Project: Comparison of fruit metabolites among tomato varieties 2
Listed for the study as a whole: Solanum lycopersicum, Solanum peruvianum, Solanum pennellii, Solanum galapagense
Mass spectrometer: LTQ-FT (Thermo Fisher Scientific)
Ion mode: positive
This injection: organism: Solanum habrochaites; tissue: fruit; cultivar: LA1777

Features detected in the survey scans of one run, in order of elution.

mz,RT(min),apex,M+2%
378.025,11.87,9.1e3,-
376.028,11.89,8.1e3,-
812.417,11.89,8.0e3,-
609.289,11.94,2.1e4,-
143.118,11.94,9.4e3,-
810.933,11.94,7.7e3,-
142.097,11.97,1.0e4,-
1101.660,12.00,8.5e3,-
188.055,12.03,6.2e4,-
182.081,12.03,5.3e4,-
223.108,12.03,4.7e4,-
266.232,12.03,1.7e4,-
205.082,12.03,8.6e3,-
366.133,12.08,1.5e4,-
188.055,12.10,5.9e4,-
818.411,12.10,1.4e4,-
344.243,12.18,1.7e4,-
378.028,12.18,1.7e4,-
380.300,12.21,3.4e4,-
132.102,12.21,3.2e4,-
138.091,12.21,1.4e4,-
810.373,12.24,1.5e4,-
386.289,12.27,4.1e4,-
179.116,12.27,3.4e4,-
249.206,12.36,3.0e4,-
540.945,12.36,2.0e4,-
391.284,12.36,1.1e4,-
285.101,12.39,1.9e4,-
381.035,12.42,1.7e4,-
376.041,12.42,1.6e4,-
284.091,12.42,1.0e4,-
142.097,12.45,1.3e4,-
378.045,12.45,6.2e3,-
474.219,12.48,1.1e4,-
207.159,12.48,9.4e3,-
204.087,12.51,1.2e4,-
143.118,12.51,1.0e4,-
168.066,12.54,6.3e3,-
286.091,12.57,5.8e4,-
266.232,12.57,2.2e4,-
540.603,12.57,5.3e3,-
249.206,12.60,3.1e4,-
590.230,12.60,1.7e4,-
541.281,12.60,1.3e4,-
383.145,12.63,3.8e4,-
327.119,12.63,3.2e4,-
236.184,12.63,2.9e4,-
381.035,12.66,1.6e4,-
239.211,12.66,5.0e3,-
250.209,12.69,6.0e3,-
607.265,12.69,5.8e3,-
1102.664,12.69,4.9e3,-
369.165,12.72,1.1e4,-
539.615,12.72,7.1e3,-
377.041,12.75,4.6e4,-
374.108,12.75,3.6e4,-
142.097,12.75,2.0e4,-
376.042,12.78,2.0e4,-
470.357,12.78,6.1e3,-
222.037,12.78,4.3e3,-
609.271,12.82,6.2e4,-
324.207,12.82,1.2e4,-
612.208,12.82,7.1e3,-
810.397,12.85,2.8e4,-
637.224,12.85,1.5e4,-
279.159,12.85,6.3e3,-
287.222,12.85,5.7e3,-
379.039,12.89,4.0e4,-
609.241,12.89,3.9e3,-
377.035,12.92,3.6e3,-
1139.649,12.95,7.1e3,-
195.088,12.99,1.3e4,-
810.432,12.99,1.1e4,-
198.185,13.02,1.5e4,-
286.092,13.05,4.5e4,-
249.206,13.05,3.4e4,-
810.877,13.05,1.1e4,-
811.378,13.05,5.2e3,-
810.446,13.05,4.4e3,-
469.353,13.09,2.2e4,-
142.097,13.09,2.2e4,-
539.616,13.12,9.1e3,-
625.275,13.12,4.7e3,-
207.159,13.15,1.2e4,-
239.212,13.15,8.2e3,-
811.436,13.15,5.4e3,-
376.042,13.19,2.2e4,-
143.118,13.19,1.1e4,-
1123.676,13.19,7.7e3,-
247.108,13.22,1.5e4,-
376.024,13.22,5.5e3,-
391.284,13.25,1.1e4,-
198.185,13.28,1.5e4,-
810.345,13.28,3.5e3,-
382.029,13.32,1.0e4,-
308.001,13.32,9.6e3,-
249.202,13.32,2.6e3,-
142.097,13.35,2.0e4,-
469.346,13.35,6.7e3,-
266.232,13.38,2.2e4,-
378.026,13.41,1.2e4,-
379.038,13.44,4.4e4,-
236.184,13.44,3.3e4,-
810.398,13.44,3.0e4,-
142.097,13.44,2.5e4,-
294.264,13.44,2.4e4,-
195.088,13.44,1.4e4,-
306.181,13.48,1.1e4,-
609.240,13.48,4.4e3,-
224.186,13.51,8.5e3,-
236.114,13.55,5.6e3,-
810.876,13.58,9.1e3,-
568.138,13.61,2.5e4,-
252.217,13.61,1.1e4,-
207.050,13.61,1.0e4,-
376.042,13.64,2.3e4,-
344.134,13.64,1.8e4,-
545.943,13.64,8.4e3,-
279.159,13.64,5.2e3,-
306.181,13.67,4.9e4,-
236.184,13.67,3.4e4,-
377.036,13.67,5.2e3,-
818.913,13.71,1.4e4,-
811.379,13.71,5.5e3,-
355.102,13.74,1.2e4,-
278.222,13.77,2.0e4,-
379.042,13.77,4.0e3,-
294.264,13.80,2.0e4,-
1146.747,13.83,4.2e3,-
142.098,13.87,2.3e4,-
199.029,13.87,7.0e3,-
551.854,13.87,4.6e3,-
249.206,13.91,3.1e4,-
239.212,13.91,8.4e3,-
199.029,13.94,6.2e3,-
142.097,13.97,2.8e4,-
488.239,13.97,1.1e4,-
198.185,14.01,1.7e4,-
379.186,14.04,3.4e4,-
252.217,14.04,1.0e4,-
207.159,14.11,1.2e4,-
377.045,14.11,5.2e3,-
540.612,14.14,3.7e4,-
380.042,14.14,4.3e3,-
294.264,14.17,2.4e4,-
143.118,14.17,1.2e4,-
1146.752,14.17,4.9e3,-
249.206,14.21,2.9e4,-
217.040,14.21,4.5e3,-
811.436,14.21,4.4e3,-
308.000,14.24,1.1e4,-
810.948,14.24,4.3e3,-
810.397,14.27,3.3e4,-
609.239,14.27,5.0e3,-
818.395,14.27,3.4e3,-
469.145,14.34,4.0e4,-
240.181,14.34,1.8e4,-
382.029,14.34,1.2e4,-
540.604,14.34,7.3e3,-
1101.726,14.34,4.0e3,-
603.218,14.37,3.5e4,-
224.185,14.37,1.1e4,-
705.166,14.40,2.3e4,-
198.185,14.40,1.7e4,-
490.134,14.40,1.4e4,-
758.213,14.40,9.4e3,-
143.118,14.40,8.4e3,-
236.185,14.47,3.7e3,-
249.206,14.51,3.4e4,-
198.185,14.51,1.3e4,-
381.035,14.54,1.7e4,-
610.294,14.54,1.0e4,-
810.447,14.54,4.4e3,-
377.041,14.58,5.3e4,-
294.264,14.58,2.4e4,-
142.097,14.62,3.3e4,-
1102.697,14.62,3.0e4,-
346.121,14.62,1.8e4,-
224.186,14.62,1.0e4,-
469.353,14.65,1.7e4,-
648.170,14.69,5.8e4,-
379.038,14.69,5.1e4,-
266.232,14.69,2.5e4,-
378.038,14.69,2.3e4,-
207.159,14.69,1.1e4,-
1103.702,14.76,1.5e4,-
524.197,14.76,1.3e4,-
1123.676,14.76,1.1e4,-
1101.662,14.76,8.0e3,-
198.185,14.86,1.5e4,-
327.107,14.86,1.4e4,-
324.207,14.86,1.3e4,-
309.998,14.86,1.1e4,-
1139.651,14.86,8.4e3,-
266.233,14.89,2.6e4,-
379.040,14.93,4.4e4,-
695.181,14.93,3.7e4,-
609.290,14.93,2.9e4,-
224.186,14.93,9.6e3,-
1102.665,14.93,6.6e3,-
